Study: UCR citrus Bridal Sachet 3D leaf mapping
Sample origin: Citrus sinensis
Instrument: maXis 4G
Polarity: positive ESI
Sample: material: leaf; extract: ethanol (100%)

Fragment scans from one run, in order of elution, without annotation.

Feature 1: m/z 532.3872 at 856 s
(532.3868,100)
(515.3605,76)
(516.3644,24)
(403.2359,18)
(233.1902,15)
(133.0842,15)
(277.2186,13)
(89.0551,9)
(121.0620,8)
(177.1111,7)
(404.2366,5)
(165.0907,5)
(282.2814,5)
(321.2445,4)
(209.1175,4)
(517.3689,4)

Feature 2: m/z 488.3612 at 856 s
(471.3329,100)
(488.3613,76)
(359.2084,41)
(472.3359,25)
(277.2158,15)
(233.1901,14)
(133.0832,14)
(89.0552,12)
(121.0622,11)
(165.0895,9)
(360.2092,8)
(278.2205,5)
(473.3396,4)
(177.1131,4)

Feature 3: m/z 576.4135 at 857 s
(576.4134,100)
(559.3868,47)
(560.3906,16)
(233.1902,11)
(277.2170,11)
(133.0837,10)
(89.0558,10)
(447.2615,7)
(177.1118,6)
(121.0619,6)
(165.0900,3)
(278.2200,3)
(321.2445,3)
(561.3945,3)
(234.1945,2)
(448.2622,2)

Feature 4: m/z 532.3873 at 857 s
(532.3880,100)
(515.3610,79)
(516.3625,28)
(403.2343,22)
(277.2163,18)
(233.1914,17)
(89.0555,14)
(133.0830,13)
(165.0899,10)
(121.0620,9)
(177.1112,8)
(321.2431,6)
(404.2360,5)
(147.0790,5)
(234.1948,5)
(278.2225,5)
(517.3709,4)
(221.1395,3)

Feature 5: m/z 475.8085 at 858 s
(411.7314,100)
(459.2819,96)
(133.0851,80)
(89.0559,46)
(304.1909,46)
(165.0920,39)
(464.8167,38)
(473.8335,37)
(408.7680,33)
(254.1422,30)
(147.0788,29)
(467.3011,25)
(166.0732,24)
(209.1222,24)
(260.1718,24)
(358.7043,24)
(409.7626,24)
(321.2480,23)
(400.2184,23)
(465.3222,23)
(136.0830,23)
(277.2208,23)

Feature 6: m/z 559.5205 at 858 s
(559.5200,100)
(133.0820,7)
(403.2224,4)
(89.0559,4)
(277.2151,4)
(515.3600,4)
(493.3008,3)
(553.8751,3)
(234.1904,3)
(552.8546,3)
(298.9801,3)
(557.3126,3)
(221.1459,3)
(233.2138,2)
(500.6975,2)
(522.3091,2)
(165.0864,2)
(180.0830,2)
(278.2206,2)
(147.0795,2)
(556.6686,2)
(545.2826,2)

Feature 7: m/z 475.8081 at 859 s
(459.2855,100)
(166.0887,68)
(133.0813,56)
(467.7963,48)
(177.1106,45)
(89.0535,44)
(464.8126,35)
(408.7524,32)
(467.2961,30)
(473.2993,26)
(465.3304,25)
(411.2318,24)
(121.0625,23)
(232.1346,22)
(113.1354,20)
(475.8061,20)
(144.0749,17)
(219.1237,16)
(422.2274,16)
(473.3517,16)
(210.1154,16)
(301.7276,16)

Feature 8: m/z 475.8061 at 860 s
(459.2816,100)
(133.0833,56)
(411.2328,50)
(467.2935,48)
(233.1934,43)
(144.0744,40)
(210.1183,38)
(254.1448,37)
(467.7986,28)
(89.0528,26)
(316.1810,26)
(408.7528,25)
(473.3204,20)
(460.2804,19)
(147.0784,19)
(338.2108,19)
(246.1559,18)
(353.2178,18)
(342.8657,17)
(195.9773,17)
(277.2247,16)
(165.0837,16)

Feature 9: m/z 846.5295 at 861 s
(846.5276,100)
(713.4501,12)
(311.2965,10)
(842.5663,9)
(842.6655,9)
(714.4449,8)
(419.2259,6)
(234.1916,4)
(435.2173,4)
(581.3792,4)
(773.4324,4)
(825.5505,3)
(843.5728,3)
(715.4498,3)
(89.0521,3)
(611.3143,3)
(375.2027,2)
(331.1790,2)
(841.0036,2)
(316.1807,2)
(623.6689,2)
(625.3942,2)

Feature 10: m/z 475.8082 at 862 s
(411.2270,100)
(133.0867,92)
(459.2879,80)
(467.2932,71)
(277.2136,61)
(177.1142,59)
(121.0587,47)
(89.0550,43)
(473.8269,36)
(467.7953,35)
(303.2273,34)
(113.1299,34)
(474.2946,30)
(165.0902,29)
(317.7014,26)
(287.1463,26)
(234.1952,25)
(271.1532,24)
(304.1902,24)
(260.1616,23)
(453.2213,23)
(226.1332,22)

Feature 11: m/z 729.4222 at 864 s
(729.4224,100)
(727.4228,7)
(283.2669,2)
(669.4238,2)
(726.4765,2)
(543.3900,2)
(670.4102,2)
(267.0745,1)
(227.1248,1)
(97.0975,1)
(277.0746,1)
(283.2963,1)
(405.2620,1)
(668.1191,1)
(309.1936,1)
(127.0759,1)
(329.0322,1)
(596.8895,1)
(391.9119,1)
(574.7585,1)
(671.4326,1)
(727.5767,1)

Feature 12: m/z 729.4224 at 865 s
(729.4222,100)
(727.4310,6)
(669.4185,5)
(670.4340,2)
(727.5464,2)
(485.8181,2)
(726.1655,2)
(354.8924,1)
(625.3975,1)
(217.0720,1)
(703.7097,1)
(235.9818,1)
(319.0601,1)
(216.9135,1)
(226.9580,1)
(333.1689,1)
(523.8209,1)
(670.3134,1)
(184.8885,1)
(430.9024,1)
(581.3685,1)
(471.0121,1)

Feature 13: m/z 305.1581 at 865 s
(305.1588,100)
(303.1433,6)
(212.2331,4)
(289.1216,1)

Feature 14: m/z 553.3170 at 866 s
(553.3140,100)
(551.3216,17)
(550.6228,10)
(551.6362,5)
(90.9725,4)
(550.6632,4)
(522.3216,4)
(385.8473,2)
(218.9172,2)
(80.9399,2)
(456.2635,2)
(522.8054,2)
(317.0546,2)
(528.2516,2)
(177.0534,2)
(536.3525,2)
(161.0815,2)
(188.1031,2)
(493.2642,2)
(237.9816,2)
(257.9273,2)
(341.1523,2)

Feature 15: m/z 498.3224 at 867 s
(495.3214,100)
(496.3260,24)
(433.2443,10)
(487.3333,9)
(494.3284,9)
(489.3120,8)
(177.1142,8)
(133.0843,7)
(489.8074,7)
(226.9500,6)
(490.3096,5)
(434.2523,5)
(486.8120,4)
(89.0556,4)
(277.2226,4)
(362.9282,4)

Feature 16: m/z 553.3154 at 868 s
(553.3143,100)
(551.3203,34)
(550.6285,10)
(551.6418,4)
(327.2027,4)
(550.5710,3)
(133.0824,3)
(352.8929,3)
(507.2785,3)
(504.9809,2)
(167.0050,2)
(184.9062,2)
(435.2361,2)
(235.9719,2)
(89.0546,2)
(298.3560,2)
(421.0191,2)
(193.9885,2)
(220.9540,2)
(327.8473,2)
(364.9824,2)
(540.8757,2)

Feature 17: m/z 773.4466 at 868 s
(773.4487,100)
(713.4448,6)
(771.4022,4)
(771.4503,3)
(715.4564,2)
(226.9573,2)
(362.9314,2)
(495.3177,2)
(634.9927,2)
(85.9943,2)
(714.4525,2)
(173.9866,1)
(294.9553,1)
(498.9940,1)
(771.5651,1)
(275.0221,1)
(758.5187,1)
(143.0094,1)
(626.7894,1)
(498.9044,1)
(540.8455,1)
(283.2616,1)

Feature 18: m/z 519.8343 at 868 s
(89.0564,100)
(511.8206,75)
(133.0819,63)
(517.3545,62)
(503.3126,56)
(113.1268,50)
(233.1899,49)
(165.0901,43)
(452.7875,38)
(519.8325,37)
(177.1092,33)
(304.1982,32)
(516.7721,32)
(121.0618,28)
(510.3510,28)
(459.2877,27)
(282.1847,24)
(135.0816,21)
(501.3427,20)
(166.1261,20)
(175.1147,20)
(188.1108,20)

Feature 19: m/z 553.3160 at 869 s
(553.3171,100)
(551.3235,29)
(551.6459,6)
(550.6302,5)
(133.0814,3)
(226.9506,3)
(212.9992,2)
(363.1910,2)
(479.2293,2)
(391.6651,2)
(216.9165,2)
(90.9764,2)
(312.9977,2)
(449.2918,2)
(488.2853,2)
(551.1851,2)
(184.8859,2)
(232.0563,2)
(301.9818,2)
(449.2649,2)
(456.7703,2)
(522.2643,2)

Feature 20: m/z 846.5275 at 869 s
(846.5280,100)
(842.5803,11)
(843.5799,7)
(713.4449,6)
(311.2993,5)
(714.4528,4)
(183.1042,4)
(617.5237,3)
(419.2256,3)
(611.3145,3)
(277.2149,2)
(226.9590,2)
(843.6793,2)
(844.4699,2)
(243.1177,2)
(287.1488,2)
(331.1716,2)
(271.1636,2)
(200.9455,2)
(287.0221,2)
(437.3817,2)
(612.3353,2)

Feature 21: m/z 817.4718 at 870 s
(817.4741,100)
(757.4695,6)
(815.4561,4)
(186.1289,4)
(411.7751,4)
(285.1336,4)
(87.0441,4)
(410.8611,4)
(158.9610,4)
(242.9260,3)
(226.9562,3)
(309.2692,3)
(331.9503,3)
(427.0421,3)
(430.9150,3)
(421.8786,3)
(815.5016,3)
(235.9680,3)
(356.9095,3)
(711.8754,2)
(80.9427,2)
(200.9573,2)

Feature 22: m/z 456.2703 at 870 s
(456.2718,100)
(113.1315,20)
(177.1098,13)
(166.0936,13)
(287.1487,10)
(144.0732,9)
(210.1233,8)
(217.1604,8)
(453.2523,8)
(233.1936,7)
(362.0078,7)
(370.2333,7)
(445.2880,7)
(227.1324,7)
(445.4825,7)
(454.2227,7)
(389.2164,6)
(192.9170,6)
(216.9287,6)
(241.0153,6)
(453.7944,6)
(151.0916,5)

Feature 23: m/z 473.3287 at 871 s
(359.2072,100)
(459.2835,89)
(467.2919,79)
(89.0550,78)
(177.1098,75)
(411.2246,75)
(165.0889,61)
(121.0633,59)
(133.0840,56)
(210.1225,47)
(408.7504,44)
(428.3067,42)
(131.0699,38)
(304.1982,38)
(471.3311,38)
(243.1501,35)
(93.1080,34)
(234.8903,32)
(464.8176,32)
(407.2045,30)
(465.2894,28)
(209.1298,27)

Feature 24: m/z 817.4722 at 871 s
(817.4738,100)
(226.9505,15)
(815.4738,10)
(757.4766,9)
(158.9611,7)
(625.3969,5)
(283.2561,5)
(216.9240,5)
(744.3428,4)
(353.1819,4)
(283.8663,3)
(333.8896,3)
(186.1288,3)
(459.9248,3)
(162.9962,3)
(757.3516,3)
(370.0811,3)
(801.5189,3)
(650.8522,3)
(814.0654,3)
(161.1108,3)
(460.1459,3)

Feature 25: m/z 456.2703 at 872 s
(456.2733,100)
(389.2147,20)
(133.0845,17)
(451.2321,17)
(144.0772,14)
(188.1040,14)
(113.1274,12)
(453.7998,12)
(326.2107,10)
(232.1291,10)
(389.7180,9)
(454.2244,8)
(210.1143,8)
(89.0552,7)
(445.2887,7)
(446.2857,7)
(171.0317,7)
(219.1329,7)
(262.9586,7)
(453.2130,7)
(233.2057,6)
(390.2403,5)

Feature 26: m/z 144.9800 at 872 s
(121.9633,100)
(144.9803,23)
(123.9617,14)
(131.9607,11)

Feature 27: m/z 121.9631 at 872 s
(121.9634,100)
(83.0564,4)
(94.0610,4)

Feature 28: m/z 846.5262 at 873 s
(846.5276,100)
(842.5752,13)
(843.5879,5)
(843.5161,5)
(226.9456,5)
(391.1925,4)
(595.3318,4)
(844.5677,3)
(199.0900,3)
(311.2991,3)
(278.2176,3)
(843.6448,3)
(713.4526,3)
(419.2296,3)
(89.0519,2)
(715.4494,2)
(842.6478,2)
(215.0913,2)
(227.1300,2)
(271.1658,2)
(507.2762,2)
(611.3167,2)

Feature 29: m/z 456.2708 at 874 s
(456.2704,100)
(389.2129,12)
(166.0871,8)
(252.9714,7)
(188.1041,7)
(133.0827,7)
(445.2907,7)
(445.7899,6)
(89.0572,5)
(389.7119,5)
(277.1599,5)
(277.2222,4)
(177.1105,4)
(304.1989,4)
(348.7304,4)
(428.7590,4)
(326.2020,4)
(184.9767,4)
(393.2229,4)
(226.9394,4)
(393.7334,4)
(181.9776,4)

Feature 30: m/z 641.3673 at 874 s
(641.3640,100)
(639.3683,7)
(133.0878,2)
(336.9253,2)
(312.3027,1)
(216.9239,1)
(610.3710,1)
(637.8851,1)
(639.5395,1)
(292.2354,1)
(611.8175,1)
(361.1142,1)
(594.3422,1)
(90.9715,1)
(626.3799,1)
(252.8252,1)
(388.8218,1)
(436.0389,1)
(203.0275,1)
(212.0192,1)
(448.8593,1)
(301.0520,1)

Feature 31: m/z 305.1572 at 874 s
(305.1586,100)
(212.2377,9)
(303.1407,8)
(302.8574,5)
(165.1091,5)

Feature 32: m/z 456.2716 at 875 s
(456.2734,100)
(210.1136,19)
(445.2790,15)
(445.7825,12)
(165.0904,9)
(91.0509,9)
(188.1043,8)
(166.0914,8)
(454.2102,8)
(177.1126,8)
(389.2196,8)
(89.0532,7)
(133.0839,7)
(113.1266,6)
(389.7288,6)
(282.1867,6)
(271.1606,6)
(453.1803,6)
(135.0647,5)
(144.0708,5)
(277.2141,5)
(289.9125,5)

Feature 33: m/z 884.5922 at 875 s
(884.5956,100)
(233.1903,13)
(867.5734,9)
(133.0835,8)
(277.2160,6)
(540.8920,4)
(216.9266,4)
(226.9519,4)
(121.0635,3)
(89.0571,3)
(200.9513,3)
(177.1105,3)
(219.1230,3)
(362.9260,3)
(261.1360,2)
(868.5724,2)
(158.9655,2)
(234.1925,2)
(259.2102,2)
(430.9113,2)
(209.1215,2)
(336.9325,2)

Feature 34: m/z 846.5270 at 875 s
(846.5271,100)
(842.5728,15)
(843.5819,9)
(278.2262,7)
(713.4443,5)
(121.0621,4)
(226.9568,4)
(595.3390,4)
(362.9281,4)
(419.2192,3)
(844.4970,3)
(271.1577,3)
(331.1689,3)
(375.1943,3)
(506.8752,3)
(825.5001,3)
(155.0690,2)
(578.8554,2)
(456.8325,2)
(243.1193,2)
(134.0873,2)
(257.1316,2)

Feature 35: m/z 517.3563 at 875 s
(232.1253,100)
(452.7777,98)
(233.1921,92)
(359.2067,81)
(177.1097,75)
(242.9273,69)
(509.3477,68)
(89.0538,65)
(133.0841,65)
(508.8382,62)
(254.1398,61)
(303.2330,59)
(403.2375,49)
(226.9479,48)
(278.2177,46)
(373.2466,43)
(503.3062,43)
(315.1792,41)
(209.1201,39)
(216.9432,37)
(369.7234,33)
(407.2075,32)

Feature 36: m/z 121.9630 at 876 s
(121.9631,100)
(98.9533,5)

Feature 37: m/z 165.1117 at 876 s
(165.1133,100)
(148.0860,49)
(107.0561,25)
(124.0830,10)
(125.0942,5)
(149.0911,4)
(148.0621,4)
(124.1076,4)
(137.1284,3)
(131.9622,2)

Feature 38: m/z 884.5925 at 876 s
(884.5903,100)
(233.1892,17)
(867.5690,12)
(89.0549,12)
(226.9494,7)
(277.2139,6)
(259.2155,6)
(133.0833,5)
(645.1661,4)
(121.0605,4)
(868.5598,4)
(147.0760,4)
(453.3267,4)
(165.0865,4)
(158.9622,3)
(177.1095,3)
(869.5744,3)
(167.1056,3)
(309.2012,3)
(119.0928,3)
(244.1140,3)
(147.0947,3)

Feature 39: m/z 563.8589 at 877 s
(226.9481,100)
(553.3669,46)
(547.3371,39)
(552.8630,34)
(133.0833,29)
(560.3258,26)
(89.0536,25)
(560.8002,23)
(555.3468,22)
(311.0746,20)
(294.9420,18)
(90.9702,18)
(298.6776,17)
(430.9068,17)
(496.7993,16)
(552.9047,15)
(563.8520,15)
(362.9267,15)
(553.8457,15)
(561.8610,14)
(320.1800,13)
(548.3249,13)

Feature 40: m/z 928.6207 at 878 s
(928.6135,100)
(233.1901,32)
(226.9520,26)
(89.0549,23)
(147.0803,12)
(911.6028,12)
(163.1080,10)
(745.1967,9)
(158.9618,8)
(277.2504,8)
(498.8277,7)
(608.8691,7)
(207.1383,7)
(798.3148,7)
(540.8798,6)
(655.0033,6)
(120.9742,6)
(364.8688,6)
(865.1114,6)
(911.5441,5)
(923.6835,5)
(926.5864,5)

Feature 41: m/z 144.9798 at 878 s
(121.9631,100)
(144.9812,15)
(131.9587,15)
(123.9630,13)

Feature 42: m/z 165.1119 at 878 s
(165.1123,100)
(148.0878,41)
(124.0860,19)
(107.0565,16)
(149.0735,6)

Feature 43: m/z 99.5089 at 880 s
(97.0058,100)
(88.0031,15)
(98.0027,13)
(88.9976,6)
(97.0457,6)

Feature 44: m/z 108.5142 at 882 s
(98.0105,100)
(86.9993,72)
(97.0068,33)
(105.0111,27)
(87.9962,24)
(99.9436,22)
(86.0048,20)
(100.9706,16)
(96.0045,9)

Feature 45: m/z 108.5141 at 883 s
(96.0058,100)
(87.0004,69)
(96.0258,13)
(105.0102,12)
(86.0019,10)
(88.0167,6)
(97.0057,6)
(95.0055,5)
(103.0101,5)
(107.0068,5)
(87.0911,4)

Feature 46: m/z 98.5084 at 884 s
(86.9990,100)
(96.0045,91)
(97.0025,14)
(88.0003,13)
(86.0012,11)
(96.0878,5)
(95.9835,5)
(88.0543,4)
(90.9382,4)
(88.0230,4)

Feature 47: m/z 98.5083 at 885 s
(96.0051,100)
(87.0000,75)
(97.0057,16)
(90.9430,8)

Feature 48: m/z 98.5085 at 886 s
(87.0006,100)
(96.0054,71)
(97.0065,11)
(77.9941,10)
(95.0091,5)
(86.0049,4)

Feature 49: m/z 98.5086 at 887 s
(86.9995,100)
(96.0055,93)
(97.0052,10)
(87.9994,6)
(90.9529,4)
(77.9933,4)

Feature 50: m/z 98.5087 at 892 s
(86.9997,100)
(96.0059,74)
(97.0050,5)

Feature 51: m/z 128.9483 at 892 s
(128.9474,100)
(111.9606,10)
(125.0009,7)
(118.9382,7)

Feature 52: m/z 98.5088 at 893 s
(87.0003,100)
(96.0058,74)
(77.9938,6)

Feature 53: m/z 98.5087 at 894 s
(87.0003,100)
(96.0056,85)
(77.9953,7)

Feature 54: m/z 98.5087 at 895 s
(87.0005,100)
(96.0056,92)

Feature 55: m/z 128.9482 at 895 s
(128.9491,100)
(116.9745,21)
(118.0196,18)
(117.9571,17)
(84.0797,16)
(116.0159,16)
(88.9626,9)

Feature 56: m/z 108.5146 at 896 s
(86.9997,100)
(96.0061,86)
(77.9957,13)
(105.0129,11)
(98.0141,7)
(97.9495,5)

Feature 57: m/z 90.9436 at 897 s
(87.0001,100)
(90.9441,18)
(86.0012,8)
(77.9954,6)
(87.9992,4)

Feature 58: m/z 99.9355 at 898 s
(86.9998,100)
(96.0048,41)
(77.9948,18)
(90.9439,10)
(97.0052,9)
(98.0045,7)
(88.9974,6)
(86.0046,6)
(95.0102,5)

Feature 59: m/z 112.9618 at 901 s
(87.0003,100)
(96.0051,97)
(97.0055,38)
(90.9444,31)
(98.0054,30)
(88.0000,24)
(106.0159,16)
(88.9962,13)
(99.9430,12)
(107.0071,11)
(100.9404,11)
(100.0012,11)
(82.9925,7)
(77.9902,7)
(95.0077,6)
(105.0088,6)
(108.0131,6)
(91.9502,5)
(89.9987,5)
(78.9957,5)
(89.9337,5)
(94.0072,5)
